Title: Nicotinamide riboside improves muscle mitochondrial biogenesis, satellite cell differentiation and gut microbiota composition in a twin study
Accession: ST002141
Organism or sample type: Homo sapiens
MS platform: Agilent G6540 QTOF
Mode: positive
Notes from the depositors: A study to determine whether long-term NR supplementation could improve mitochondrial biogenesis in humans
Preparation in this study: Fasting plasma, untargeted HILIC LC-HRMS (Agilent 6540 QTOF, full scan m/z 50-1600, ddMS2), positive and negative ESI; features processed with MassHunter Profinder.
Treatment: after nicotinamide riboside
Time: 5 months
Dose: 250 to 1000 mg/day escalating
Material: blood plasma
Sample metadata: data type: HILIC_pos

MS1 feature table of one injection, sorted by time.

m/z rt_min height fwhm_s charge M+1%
131.162 11.17 6.3e2 7 - -
341.356 11.17 4.0e2 6 - -
378.328 11.18 8.7e2 8 - -
134.096 11.18 5.7e2 10 - -
211.170 11.18 5.1e2 7 - -
325.205 11.18 5.1e2 6 - -
123.054 11.18 4.7e2 7 - -
279.280 11.18 4.0e2 11 - -
311.186 11.18 3.9e2 10 - -
243.210 11.19 6.6e2 7 - -
251.155 11.19 6.2e2 17 - -
243.135 11.19 4.9e2 8 - -
716.548 11.19 4.4e2 33 - -
133.078 11.19 4.0e2 4 - -
558.442 11.19 3.8e2 4 - -
277.201 11.20 6.2e2 8 - -
226.179 11.21 2.1e3 21 - -
203.063 11.21 1.1e3 19 - -
306.278 11.21 5.7e2 6 - -
542.428 11.21 4.5e2 11 - -
396.354 11.22 5.3e2 33 - -
256.173 11.23 7.0e2 13 - -
240.194 11.23 5.0e2 7 - -
256.226 11.23 4.7e2 4 - -
344.230 11.23 4.2e2 6 - -
484.412 11.24 6.3e2 4 - -
230.175 11.24 5.2e2 13 - -
406.206 11.24 4.1e2 12 - -
174.126 11.24 4.0e2 4 - -
243.206 11.25 8.8e2 13 - -
365.345 11.25 6.9e2 26 - -
111.056 11.25 6.8e2 5 - -
676.677 11.25 5.6e2 34 - -
283.177 11.25 5.1e2 6 - -
209.164 11.25 4.2e2 6 - -
327.200 11.25 4.1e2 6 - -
382.334 11.25 4.0e2 10 - -
228.229 11.26 8.1e2 11 - -
199.131 11.26 7.8e2 7 - -
218.078 11.26 7.2e2 5 - -
213.142 11.27 6.9e2 15 - -
528.430 11.27 5.8e2 14 - -
300.202 11.27 5.5e2 12 - -
216.195 11.27 4.6e2 6 - -
152.117 11.28 7.1e2 30 - -
289.293 11.28 6.6e2 7 - -
225.123 11.28 5.2e2 4 - -
356.315 11.28 4.9e2 12 - -
782.569 11.28 4.4e2 29 - -
528.421 11.28 4.4e2 6 - -
325.201 11.29 6.6e2 7 - -
172.170 11.29 5.5e2 14 - -
396.329 11.29 4.4e2 4 - -
245.193 11.29 4.3e2 9 - -
256.264 11.30 8.5e2 11 - -
89.060 11.30 6.9e2 23 - -
206.191 11.30 6.0e2 27 - -
227.173 11.31 1.7e3 13 - -
364.307 11.31 6.1e2 11 - -
760.576 11.31 5.3e2 12 - -
344.229 11.31 5.0e2 4 - -
280.236 11.31 4.9e2 8 - -
421.348 11.31 3.9e2 15 - -
440.370 11.32 6.2e2 6 - -
258.207 11.32 5.6e2 3 - -
347.318 11.32 4.9e2 7 - -
181.169 11.32 4.5e2 10 - -
319.287 11.32 4.3e2 13 - -
336.277 11.32 3.9e2 7 - -
306.278 11.33 5.1e2 5 - -
410.347 11.35 6.3e2 6 - -
123.055 11.35 4.8e2 18 - -
214.181 11.36 1.0e3 40 - -
454.373 11.36 7.4e2 22 - -
209.164 11.36 6.9e2 15 - -
289.293 11.36 6.2e2 9 - -
309.300 11.36 5.5e2 7 - -
759.571 11.36 4.9e2 28 - -
341.357 11.36 4.6e2 6 - -
563.463 11.36 4.2e2 3 - -
335.277 11.37 6.0e2 4 - -
228.233 11.37 6.0e2 7 - -
294.206 11.37 5.4e2 9 - -
408.331 11.37 4.7e2 12 - -
226.123 11.37 4.6e2 9 - -
372.274 11.39 7.2e2 23 - -
225.193 11.39 3.9e2 12 - -
185.126 11.40 5.8e2 7 - -
708.510 11.40 4.1e2 18 - -
300.224 11.40 3.9e2 7 - -
429.335 11.41 5.5e2 7 - -
924.015 11.41 5.4e2 32 - -
172.097 11.41 4.1e2 6 - -
280.236 11.41 4.1e2 6 - -
193.144 11.42 1.3e3 10 - -
176.144 11.42 8.2e2 5 - -
251.157 11.43 6.8e2 5 - -
394.168 11.44 6.4e2 13 - -
347.314 11.44 6.4e2 27 - -
406.202 11.45 5.9e2 2 - -
